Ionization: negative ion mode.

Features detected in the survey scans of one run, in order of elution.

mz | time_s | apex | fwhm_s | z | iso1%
634.857 | 43 | 3.6e1 | 4 | - | -
776.801 | 43 | 3.3e1 | 3 | - | -
548.845 | 43 | 3.0e1 | 3 | - | -
990.790 | 43 | 2.7e1 | 2 | - | -
118.963 | 43 | 1.6e1 | 4 | - | -
146.960 | 44 | 5.2e1 | 3 | - | -
647.847 | 44 | 5.0e1 | 3 | - | -
662.821 | 44 | 3.8e1 | 3 | - | -
764.801 | 44 | 2.5e1 | 4 | - | -
115.988 | 44 | 5.0e1 | 4 | - | -
562.820 | 44 | 9.1e0 | 4 | - | -
1376.413 | 49 | 4.4e1 | 4 | - | -
489.722 | 51 | 5.3e1 | 3 | - | -
517.133 | 52 | 4.1e1 | 5 | - | -
152.995 | 52 | 3.4e1 | 3 | - | -
124.983 | 52 | 3.3e1 | 3 | - | -
187.975 | 52 | 1.4e1 | 3 | - | -
368.820 | 53 | 3.9e1 | 2 | - | -
153.998 | 53 | 3.0e1 | 4 | - | -
300.045 | 54 | 1.6e1 | 4 | - | -
299.026 | 55 | 4.4e1 | 4 | - | -
135.028 | 55 | 4.3e1 | 6 | - | -
117.018 | 55 | 1.6e1 | 2 | - | -
703.953 | 55 | 4.7e1 | 5 | - | -
103.922 | 56 | 2.6e1 | 7 | - | -
165.909 | 56 | 4.1e1 | 9 | - | -
195.904 | 57 | 3.2e1 | 10 | - | -
211.900 | 57 | 3.2e1 | 7 | - | -
127.051 | 57 | 3.0e1 | 2 | - | -
431.007 | 57 | 1.9e1 | 4 | - | -
259.022 | 58 | 4.1e1 | 5 | - | -
956.076 | 58 | 3.8e1 | 4 | - | -
234.888 | 58 | 2.2e1 | 6 | - | -
457.014 | 58 | 4.5e1 | 4 | - | -
458.024 | 58 | 4.4e1 | 4 | - | -
161.046 | 58 | 3.9e1 | 4 | - | -
129.020 | 58 | 2.8e1 | 7 | - | -
142.996 | 59 | 2.9e1 | 9 | - | -
605.009 | 59 | 1.5e1 | 5 | - | -
170.893 | 59 | 1.2e1 | 3 | - | -
738.918 | 60 | 3.2e1 | 5 | - | -
160.841 | 60 | 1.9e1 | 3 | - | -
186.858 | 61 | 2.6e1 | 7 | - | -
168.888 | 61 | 1.7e1 | 4 | - | -
188.854 | 61 | 7.1e0 | 3 | - | -
368.809 | 61 | 2.4e1 | 4 | - | -
224.809 | 61 | 2.2e1 | 4 | - | -
116.927 | 62 | 2.3e1 | 5 | - | -
209.892 | 62 | 8.1e0 | 4 | - | -
248.847 | 63 | 2.8e1 | 7 | - | -
322.850 | 63 | 1.1e1 | 5 | - | -
491.986 | 63 | 4.6e1 | 5 | - | -
112.986 | 63 | 1.9e1 | 4 | - | -
384.779 | 63 | 1.2e1 | 5 | - | -
132.871 | 63 | 1.2e1 | 4 | - | -
179.881 | 63 | 9.0e0 | 4 | - | -
132.867 | 64 | 1.3e1 | 9 | - | -
376.037 | 64 | 3.4e1 | 6 | - | -
161.046 | 64 | 9.1e0 | 5 | - | -
167.892 | 64 | 8.2e0 | 4 | - | -
137.007 | 65 | 4.5e1 | 12 | - | -
603.004 | 65 | 3.8e1 | 3 | - | -
618.952 | 66 | 1.9e1 | 4 | - | -
134.868 | 66 | 1.5e1 | 5 | - | -
162.892 | 66 | 1.0e1 | 11 | - | -
152.896 | 66 | 3.0e1 | 3 | - | -
601.125 | 67 | 4.7e1 | 7 | - | -
183.017 | 67 | 1.6e1 | 4 | - | -
128.036 | 67 | 6.1e0 | 4 | - | -
617.953 | 68 | 3.4e1 | 13 | - | -
654.044 | 68 | 8.1e0 | 4 | - | -
143.000 | 68 | 2.1e1 | 4 | - | -
116.928 | 68 | 2.1e1 | 12 | - | -
128.036 | 68 | 6.1e0 | 4 | - | -
197.906 | 68 | 6.1e0 | 4 | - | -
350.815 | 68 | 5.1e0 | 4 | - | -
101.025 | 68 | 5.1e0 | 5 | - | -
423.044 | 69 | 1.1e1 | 3 | - | -
323.028 | 70 | 4.6e1 | 6 | - | -
618.964 | 70 | 1.6e1 | 7 | - | -
323.890 | 70 | 1.4e1 | 7 | - | -
590.825 | 70 | 4.1e0 | 5 | - | -
602.993 | 70 | 2.5e1 | 6 | - | -
168.886 | 70 | 1.5e1 | 6 | - | -
158.933 | 70 | 6.2e0 | 3 | - | -
230.853 | 71 | 8.1e0 | 3 | - | -
104.931 | 71 | 3.0e0 | 3 | - | -
134.864 | 71 | 1.1e1 | 9 | - | -
371.931 | 72 | 1.2e1 | 4 | - | -
151.895 | 72 | 1.2e1 | 4 | - | -
473.144 | 72 | 8.1e0 | 4 | - | -
146.895 | 72 | 3.0e0 | 4 | - | -
129.026 | 72 | 4.1e0 | 5 | - | -
152.895 | 73 | 2.9e1 | 5 | - | -
146.044 | 73 | 8.8e0 | 4 | - | -
322.856 | 73 | 6.1e0 | 5 | - | -
112.987 | 73 | 1.2e1 | 10 | - | -
102.952 | 73 | 7.1e0 | 4 | - | -
141.862 | 73 | 4.1e0 | 4 | - | -
342.114 | 74 | 6.1e0 | 4 | - | -
